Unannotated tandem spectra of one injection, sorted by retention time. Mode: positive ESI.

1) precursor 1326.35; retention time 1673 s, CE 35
big peaks, > 33 %:
1030.38; 1031.19
mid-size peaks, 8–33 %:
573.09; 574.17; 575.16; 869.15; 899.18; 1029.30; 1032.22
small peaks, ≤ 8 %:
1193.23

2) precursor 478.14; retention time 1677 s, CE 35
big peaks, > 33 %:
194.96; 196.04; 315.91; 316.94
mid-size peaks, 8–33 %:
177.00; 177.94; 283.98; 285.05; 340.14; 461.16

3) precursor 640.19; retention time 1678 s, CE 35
big peaks, > 33 %:
477.94
mid-size peaks, 8–33 %:
315.93; 339.10; 356.84; 460.01
small peaks, ≤ 8 %:
195.01; 446.11; 622.17

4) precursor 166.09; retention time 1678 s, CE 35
big peaks, > 33 %:
119.90
small peaks, ≤ 8 %:
148.88

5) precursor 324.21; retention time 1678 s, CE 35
big peaks, > 33 %:
268.12
small peaks, ≤ 8 %:
212.00

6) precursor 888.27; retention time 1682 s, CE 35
big peaks, > 33 %:
317.05; 755.19; 870.00
mid-size peaks, 8–33 %:
299.03; 478.96; 610.87; 754.42; 756.07; 839.66
small peaks, ≤ 8 %:
593.39

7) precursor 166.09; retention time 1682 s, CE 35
big peaks, > 33 %:
119.95
small peaks, ≤ 8 %:
148.94

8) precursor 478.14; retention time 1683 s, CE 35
big peaks, > 33 %:
194.90; 195.95; 285.11; 299.21; 316.07; 316.97; 461.07
mid-size peaks, 8–33 %:
178.08; 340.09; 404.18

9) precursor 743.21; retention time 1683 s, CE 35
big peaks, > 33 %:
287.02; 449.18
mid-size peaks, 8–33 %:
353.05; 413.13; 431.23
small peaks, ≤ 8 %:
329.17; 383.09; 448.49; 581.11; 725.13

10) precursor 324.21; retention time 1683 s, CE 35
big peaks, > 33 %:
268.10
small peaks, ≤ 8 %:
212.00

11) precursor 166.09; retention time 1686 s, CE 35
big peaks, > 33 %:
119.95
small peaks, ≤ 8 %:
148.90

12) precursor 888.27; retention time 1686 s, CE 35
big peaks, > 33 %:
755.04; 870.09
mid-size peaks, 8–33 %:
317.14; 479.20; 611.00; 726.35; 756.03; 773.08; 780.13; 814.60

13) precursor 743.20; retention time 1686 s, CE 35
big peaks, > 33 %:
287.16; 449.21
mid-size peaks, 8–33 %:
413.11; 431.16
small peaks, ≤ 8 %:
317.14; 329.05; 353.10; 383.28; 581.18; 725.29

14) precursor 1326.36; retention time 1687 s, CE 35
big peaks, > 33 %:
1030.33; 1031.21
mid-size peaks, 8–33 %:
573.12; 574.16; 575.16; 869.11; 899.18; 1029.32; 1032.23
small peaks, ≤ 8 %:
1193.15

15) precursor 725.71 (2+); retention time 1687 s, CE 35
big peaks, > 33 %:
578.79; 593.12; 644.72; 879.10
mid-size peaks, 8–33 %:
497.67; 584.85; 699.94; 708.21; 880.12; 993.80

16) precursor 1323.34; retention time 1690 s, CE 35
big peaks, > 33 %:
573.13; 1029.11
mid-size peaks, 8–33 %:
867.16; 897.09
small peaks, ≤ 8 %:
735.15; 1191.24

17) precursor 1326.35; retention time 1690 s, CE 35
big peaks, > 33 %:
1030.17; 1031.17
mid-size peaks, 8–33 %:
573.16; 574.16; 575.14; 869.20; 899.14; 1029.15; 1032.18
small peaks, ≤ 8 %:
868.29

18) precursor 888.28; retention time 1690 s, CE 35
big peaks, > 33 %:
317.04; 755.15; 862.62; 870.05
mid-size peaks, 8–33 %:
546.49; 623.40; 741.93; 821.23; 844.79; 853.27

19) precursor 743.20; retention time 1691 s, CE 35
big peaks, > 33 %:
287.01; 449.16
mid-size peaks, 8–33 %:
383.13; 431.07; 581.12
small peaks, ≤ 8 %:
329.00; 395.15; 413.06; 651.51; 702.37

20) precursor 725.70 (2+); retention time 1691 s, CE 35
big peaks, > 33 %:
578.68; 593.04; 707.88; 878.98; 880.00
mid-size peaks, 8–33 %:
585.21; 644.80; 699.71; 993.66; 1041.10

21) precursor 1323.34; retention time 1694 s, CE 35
big peaks, > 33 %:
573.17; 1029.16
mid-size peaks, 8–33 %:
867.09; 897.12
small peaks, ≤ 8 %:
447.12; 735.21; 1191.19

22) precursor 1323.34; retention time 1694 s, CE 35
big peaks, > 33 %:
573.16; 1029.13
mid-size peaks, 8–33 %:
867.11; 897.16; 1030.17
small peaks, ≤ 8 %:
447.07; 574.19; 735.17; 1191.20

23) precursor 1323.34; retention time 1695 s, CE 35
big peaks, > 33 %:
1030.18
mid-size peaks, 8–33 %:
573.10; 574.16; 868.12; 898.16; 1029.09; 1031.20
small peaks, ≤ 8 %:
867.12; 897.21; 1192.19

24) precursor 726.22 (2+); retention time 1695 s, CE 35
big peaks, > 33 %:
317.10; 578.87; 593.10; 644.70; 708.04; 879.03
mid-size peaks, 8–33 %:
512.60; 880.14; 993.64; 1041.13

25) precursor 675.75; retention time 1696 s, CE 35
big peaks, > 33 %:
473.34; 491.92; 527.97; 530.05; 542.54; 588.32; 593.73; 606.95; 645.18; 657.98

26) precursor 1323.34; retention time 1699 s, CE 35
big peaks, > 33 %:
573.10; 1029.10
mid-size peaks, 8–33 %:
867.13; 897.19
small peaks, ≤ 8 %:
735.11; 1191.14

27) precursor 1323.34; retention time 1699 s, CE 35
big peaks, > 33 %:
573.16; 1029.16
mid-size peaks, 8–33 %:
867.11; 897.14; 1030.26
small peaks, ≤ 8 %:
447.20; 574.14; 735.23; 898.23; 1191.19

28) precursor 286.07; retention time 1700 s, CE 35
big peaks, > 33 %:
121.86
mid-size peaks, 8–33 %:
164.90
small peaks, ≤ 8 %:
268.07

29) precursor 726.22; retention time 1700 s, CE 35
big peaks, > 33 %:
317.02; 592.97; 644.85; 707.97
mid-size peaks, 8–33 %:
299.07; 497.97; 512.97; 578.85; 585.02; 683.19

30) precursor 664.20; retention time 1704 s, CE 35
big peaks, > 33 %:
308.09; 502.06
mid-size peaks, 8–33 %:
338.98; 372.97; 470.15; 535.00; 646.23
small peaks, ≤ 8 %:
309.97; 357.17; 517.15

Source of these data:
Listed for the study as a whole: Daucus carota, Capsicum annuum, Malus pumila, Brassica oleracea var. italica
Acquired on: LTQ-FT (Thermo Fisher Scientific)
Sample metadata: organism: Daucus carota; tissue: root; isolate: KDRI2022_SE62_KP004
Data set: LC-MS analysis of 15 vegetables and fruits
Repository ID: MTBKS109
